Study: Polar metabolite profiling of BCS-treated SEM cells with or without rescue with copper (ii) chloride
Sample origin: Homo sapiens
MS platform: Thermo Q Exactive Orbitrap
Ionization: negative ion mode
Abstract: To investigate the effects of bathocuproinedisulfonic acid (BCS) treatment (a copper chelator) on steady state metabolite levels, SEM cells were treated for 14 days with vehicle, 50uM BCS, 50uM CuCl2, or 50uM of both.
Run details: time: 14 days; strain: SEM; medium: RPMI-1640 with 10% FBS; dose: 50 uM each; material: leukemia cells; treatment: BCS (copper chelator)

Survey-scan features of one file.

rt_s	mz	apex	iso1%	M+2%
262	124.994	1.4e7	-	-
262	151.981	7.9e6	-	-
262	207.982	3.2e6	-	-
262	229.016	3.1e6	-	-
262	255.981	2.8e6	-	-
264	110.991	8.1e7	-	-
264	153.993	1.1e7	-	-
264	87.997	4.3e6	-	-
264	380.987	2.4e6	-	-
264	126.986	2.2e6	-	-
264	398.804	2.2e6	-	-
265	82.996	3.8e6	-	-
265	156.959	2.8e6	-	-
267	107.991	9.3e6	-	-
267	394.931	5.4e6	-	-
267	173.007	3.1e6	-	-
267	153.989	2.1e6	-	-
268	228.997	4.0e6	-	-
268	120.999	3.1e6	-	-
268	188.984	2.7e6	-	-
268	170.958	2.3e6	-	-
268	364.992	2.2e6	-	-
269	307.022	2.1e6	-	-
270	152.989	2.1e8	-	-
270	122.991	6.4e7	8	7
270	140.982	2.3e7	-	-
270	168.984	1.9e7	-	-
270	138.968	3.7e6	-	-
270	94.981	2.0e6	-	-
271	260.969	3.5e6	-	-
271	205.974	3.4e6	-	-
271	88.107	2.5e6	-	-
271	795.943	2.2e6	-	-
273	193.008	1.0e7	-	-
273	206.990	4.2e6	-	-
273	139.023	3.5e6	-	-
273	184.023	3.4e6	-	-
273	391.181	2.9e6	-	-
273	164.018	2.6e6	-	-
273	398.806	2.6e6	-	-
274	257.868	8.2e6	-	-
274	197.977	6.2e6	-	-
274	87.997	5.1e6	-	-
274	259.970	4.5e6	-	-
274	260.004	3.3e6	-	-
275	135.986	9.2e6	-	-
275	174.002	4.7e6	-	-
277	257.864	3.7e6	-	-
277	229.016	2.5e6	-	-
277	139.029	2.1e6	-	-
278	205.987	3.2e7	-	-
278	153.993	1.1e7	-	-
278	258.000	9.5e6	-	-
278	164.989	5.8e6	-	-
278	212.018	3.2e6	-	-
278	207.982	2.4e6	-	-
279	307.022	2.2e6	-	-
280	171.015	7.9e6	-	-
280	394.758	6.3e6	-	-
280	87.996	5.5e6	-	-
280	141.985	3.3e6	-	-
281	352.981	3.2e6	-	-
281	391.184	2.6e6	-	-
282	258.026	2.8e6	-	-
284	257.937	2.5e6	-	-
284	232.986	4.6e6	-	-
284	198.002	4.1e6	-	-
284	123.986	4.1e6	-	-
284	173.007	3.3e6	-	-
284	88.107	2.3e6	-	-
284	380.987	2.3e6	-	-
286	110.991	6.7e7	-	-
286	260.988	4.3e7	6	-
286	257.867	5.5e6	-	-
286	214.995	2.8e6	-	-
287	229.959	1.4e7	-	-
287	153.992	1.0e7	-	-
287	795.940	3.6e6	-	-
287	94.996	3.3e6	-	-
287	140.990	2.1e6	-	-
289	394.757	7.5e6	-	-
289	88.107	3.0e6	-	-
289	189.979	2.4e6	-	-
289	148.994	2.2e6	-	-
290	257.872	1.0e7	-	-
290	258.099	3.6e6	-	-
290	87.885	2.0e7	-	-
290	151.981	9.1e6	-	-
290	200.013	2.9e6	-	-
290	94.980	2.0e6	-	-
291	87.997	6.9e6	-	-
291	235.977	4.0e6	-	-
291	218.990	2.1e6	-	-
293	123.999	9.5e6	-	-
293	275.972	7.3e6	-	-
293	197.977	6.6e6	-	-
293	184.023	3.6e6	-	-
294	350.976	1.5e8	-	-
294	110.991	7.3e7	-	-
294	170.991	4.3e6	-	-
294	176.984	3.0e6	-	-
295	260.008	2.3e6	-	-
296	398.809	2.4e6	-	-
296	138.942	2.4e6	-	-
297	258.010	1.2e7	-	-
297	307.022	2.5e6	-	-
297	257.967	2.7e7	-	-
297	228.013	1.8e7	-	-
297	257.963	9.9e6	-	-
297	259.970	4.1e6	-	-
297	205.974	3.9e6	-	-
297	241.974	3.1e6	-	-
299	217.987	1.8e7	-	-
299	199.983	1.6e7	-	-
299	215.995	9.1e6	-	-
299	188.984	4.8e6	-	-
299	139.030	2.6e6	-	-
300	258.004	1.1e7	-	-
300	162.002	7.8e6	-	-
300	201.021	4.9e6	-	-
300	202.987	4.5e6	-	-
300	214.995	3.0e6	-	-
302	171.988	1.7e7	-	-
302	153.993	1.2e7	-	-
302	87.997	6.3e6	-	-
302	258.097	4.8e6	-	-
302	232.993	4.3e6	-	-
302	138.968	3.1e6	-	-
302	398.806	3.1e6	-	-
302	391.177	2.6e6	-	-
302	198.986	2.6e6	-	-
302	174.984	2.5e6	-	-
302	88.107	2.5e6	-	-
302	201.996	2.2e6	-	-
303	394.882	2.8e6	-	-
303	242.982	2.2e7	-	-
303	153.989	4.0e6	-	-
303	255.981	3.6e6	-	-
305	275.980	7.1e7	-	-
305	232.974	3.8e7	-	-
305	201.992	9.4e6	-	-
305	154.996	2.9e6	-	-
305	391.185	2.3e6	-	-
306	231.990	3.5e7	-	-
306	245.982	1.9e7	-	-
306	258.093	1.0e7	16	-
306	110.991	7.7e7	-	-
306	196.979	4.7e7	14	-
306	139.989	3.4e7	-	-
306	261.980	3.2e7	-	-
307	259.977	3.1e8	-	-
307	226.009	5.7e6	-	-
307	212.018	3.4e6	-	-
309	258.018	4.2e6	-	-
309	260.992	3.7e7	-	-
309	87.885	2.4e7	-	-
309	87.997	7.6e6	-	-
309	88.107	2.8e6	-	-
309	167.005	2.8e6	-	-
309	217.982	2.3e6	-	-
310	398.808	2.3e6	-	-
310	231.982	2.3e7	-	-
310	394.992	1.8e7	-	-
310	153.992	1.1e7	-	-
310	138.991	4.9e6	-	-
310	301.011	4.5e6	-	-
312	277.995	8.2e6	-	-
312	228.978	6.7e6	-	-
312	225.997	4.5e6	-	-
313	138.986	5.1e8	-	-
313	200.018	3.4e7	-	-
313	155.000	2.2e7	-	-
313	153.992	1.2e7	-	-
313	308.990	7.8e6	-	-
313	147.030	6.7e6	-	-
313	94.996	3.0e6	-	-
314	257.873	1.1e7	-	-
315	172.023	1.3e7	-	-
315	309.985	8.1e6	-	-
315	394.760	7.9e6	-	-
315	398.803	3.2e6	-	-
315	173.007	3.1e6	-	-
316	257.953	1.4e7	-	-
316	110.991	7.0e7	-	-
316	304.978	9.3e6	-	-
316	398.966	8.0e6	-	-
317	395.050	3.3e6	-	-
318	273.976	7.3e7	-	-
318	216.979	1.3e7	-	-
318	106.996	4.6e6	-	-
318	259.970	4.6e6	-	-
318	188.984	3.9e6	-	-
318	243.986	3.4e6	-	-
318	170.991	3.0e6	-	-
318	352.981	2.8e6	-	-
318	261.989	2.5e6	-	-
318	243.989	2.2e6	-	-
319	110.991	6.7e7	-	-
319	261.974	5.1e6	-	-
319	258.999	3.4e6	-	-
320	261.178	4.1e6	-	-
321	394.931	9.3e6	-	-
321	88.107	2.7e6	-	-
321	171.996	2.4e6	-	-
322	233.982	3.0e7	-	-
322	274.980	1.1e7	-	-
322	153.992	1.0e7	-	-
322	277.975	7.5e6	-	-
322	353.975	3.3e6	-	-
322	184.023	2.9e6	-	-
322	228.008	2.8e6	-	-
322	189.979	2.5e6	-	-
323	257.981	3.6e9	13	12
323	229.987	2.7e8	12	-
323	139.989	3.4e7	6	-
323	140.982	2.6e7	-	-
323	256.973	6.7e6	-	-
323	111.994	6.2e6	-	-
323	234.969	4.5e6	-	-
323	154.996	3.9e6	-	-
323	120.999	2.7e6	-	-
325	87.997	7.7e6	-	-
325	139.985	5.0e6	-	-
325	391.182	3.5e6	-	-
325	241.974	2.7e6	-	-
325	167.005	2.6e6	-	-
325	233.977	2.5e6	-	-
326	303.975	5.7e7	-	-
326	257.959	1.1e7	-	-
326	351.979	2.3e7	-	-
326	185.969	8.0e6	-	-
326	206.990	4.5e6	-	-
326	380.986	2.5e6	-	-
328	260.013	2.0e6	-	-
328	110.991	7.0e7	-	-
328	134.007	4.7e6	-	-
328	232.986	4.5e6	-	-
329	277.990	4.0e6	-	-
329	198.990	2.8e7	-	-
329	212.018	4.1e6	-	-
329	278.983	4.0e6	-	-
329	214.995	4.0e6	-	-
329	260.003	3.4e6	-	-
329	168.045	2.9e6	-	-
329	164.018	2.5e6	-	-
330	395.035	6.5e6	-	-
331	352.971	1.5e7	-	-
331	230.981	1.1e7	-	-
331	258.089	1.0e7	-	-
331	305.970	6.1e6	-	-
331	234.985	5.1e6	-	-
331	139.023	4.8e6	-	-
331	257.866	4.3e6	-	-
331	246.985	3.2e6	-	-
331	154.996	3.1e6	-	-
332	110.991	7.6e7	-	-
332	258.097	5.3e6	-	-
332	228.997	4.8e6	-	-
332	261.990	4.0e6	-	-
332	262.988	3.3e6	-	-
332	260.007	3.3e6	-	-
332	260.969	2.9e6	-	-
332	153.989	2.5e6	-	-
334	87.885	2.8e7	-	-
334	394.931	8.8e6	-	-
334	138.943	2.3e6	-	-
335	198.986	2.8e6	-	-
336	395.009	1.5e7	-	-
337	155.993	1.6e7	-	-
337	258.093	1.0e7	-	-
337	177.979	5.0e6	-	-
337	123.994	4.9e6	-	-
337	139.029	2.3e6	-	-
337	236.969	2.1e6	-	-
338	212.984	6.7e6	-	-
338	214.987	4.8e6	-	-
339	394.945	5.2e7	-	-
339	213.992	2.2e7	-	-
339	203.995	1.0e7	-	-
339	154.963	5.7e6	-	-
339	188.984	3.0e6	-	-
339	380.986	2.3e6	-	-
341	122.991	6.5e7	-	-
341	244.974	1.3e7	-	-
341	154.985	1.0e7	-	-
341	259.970	4.4e6	-	-
341	228.008	2.9e6	-	-
342	395.019	1.9e7	-	-
342	790.943	6.6e8	36	24
342	87.885	3.3e7	-	-
342	87.997	1.1e7	-	-
342	87.884	9.3e6	-	-
342	88.107	3.9e6	-	-
342	217.982	2.2e6	-	-
344	394.924	1.7e7	-	-
344	395.172	8.6e6	-	-
344	261.995	5.0e6	-	-
344	350.964	3.0e6	-	-
344	351.011	2.0e6	-	-
345	394.881	3.4e6	-	-
345	394.938	2.3e7	-	-
345	153.993	1.1e7	-	-
345	123.999	1.1e7	-	-
345	394.931	9.6e6	-	-
345	394.754	8.8e6	-	-
345	175.010	7.4e6	-	-
345	98.743	7.2e6	-	-
345	201.002	7.1e6	-	-
345	189.992	6.9e6	-	-
345	170.991	2.9e6	-	-
347	197.987	3.5e8	-	-
347	169.992	3.5e8	7	-
347	110.991	7.4e7	-	-
347	138.020	5.3e7	-	-
347	87.885	3.0e7	-	-
347	151.981	1.0e7	-	-
347	112.987	5.2e6	-	-
347	205.974	2.7e6	-	-
348	306.985	5.5e8	13	-
348	394.965	3.4e9	17	8
348	153.997	3.1e8	-	-
348	276.988	4.2e7	-	-
348	204.979	1.0e7	24	-
348	398.958	8.6e6	-	-
348	261.974	5.5e6	-	-
348	257.867	5.5e6	-	-
348	321.985	5.3e6	-	-
348	255.982	3.6e6	-	-
348	82.996	3.6e6	-	-
348	154.996	2.9e6	-	-
348	310.978	2.2e6	-	-
349	391.179	3.2e6	-	-
350	308.981	5.3e7	-	-
350	260.980	3.8e7	-	-
350	257.996	2.7e7	15	-
350	199.010	2.1e7	-	-
350	154.985	7.5e6	-	-
350	206.990	4.5e6	-	-
350	207.982	3.8e6	-	-
350	232.986	3.8e6	-	-
350	173.007	3.0e6	-	-
350	260.008	2.7e6	-	-
350	246.985	2.0e6	-	-
351	262.984	3.4e6	-	-
351	110.991	7.0e7	-	-
351	227.005	2.3e7	-	-
351	257.993	2.2e7	18	-
351	352.981	3.8e6	-	-
351	212.018	3.5e6	-	-
351	214.995	2.5e6	-	-
351	138.942	2.1e6	-	-
353	258.089	8.7e6	-	-
353	153.992	7.6e6	-	-
353	174.002	4.9e6	-	-
353	140.990	3.4e6	-	-
353	398.812	2.2e6	-	-
353	241.975	2.1e6	-	-
354	199.991	3.1e6	-	-
354	188.984	2.9e6	-	-
354	126.986	2.5e6	-	-
355	257.872	6.2e6	-	-
355	394.759	5.7e6	-	-
357	89.024	2.6e7	-	-
357	181.992	1.9e7	-	-
357	120.999	2.0e6	-	-
358	138.002	1.4e7	-	-
358	367.007	5.2e6	-	-
358	91.022	2.6e6	-	-
360	380.986	4.9e6	19	-
360	75.009	4.3e6	-	-
360	94.981	3.6e6	-	-
360	123.015	2.3e6	-	-
361	167.005	7.5e6	7	-
361	183.000	2.4e6	-	-
366	130.087	7.2e6	7	-
366	137.104	4.2e6	-	-
369	812.924	2.3e6	-	-
377	89.024	1.2e7	-	-
382	255.233	2.0e6	21	-
391	758.971	1.9e7	35	18
392	351.012	8.5e6	-	-
400	272.002	3.5e6	-	-
416	245.015	6.5e6	-	-
419	111.009	2.2e6	-	-
420	362.993	1.0e8	16	-
420	275.013	8.9e7	12	4
420	726.997	2.6e7	34	-
420	217.020	4.6e6	12	5
420	269.039	3.8e6	16	-
420	174.013	2.3e6	-	-
423	537.009	1.8e7	23	-
423	129.019	2.3e6	-	-
425	728.995	8.0e6	35	32
425	111.009	7.1e6	-	-
426	364.991	2.2e8	15	8
426	128.035	3.4e7	5	1
426	119.035	7.3e6	4	-
426	321.001	5.3e6	15	12
426	165.996	3.1e6	7	-
426	261.062	2.5e6	-	-
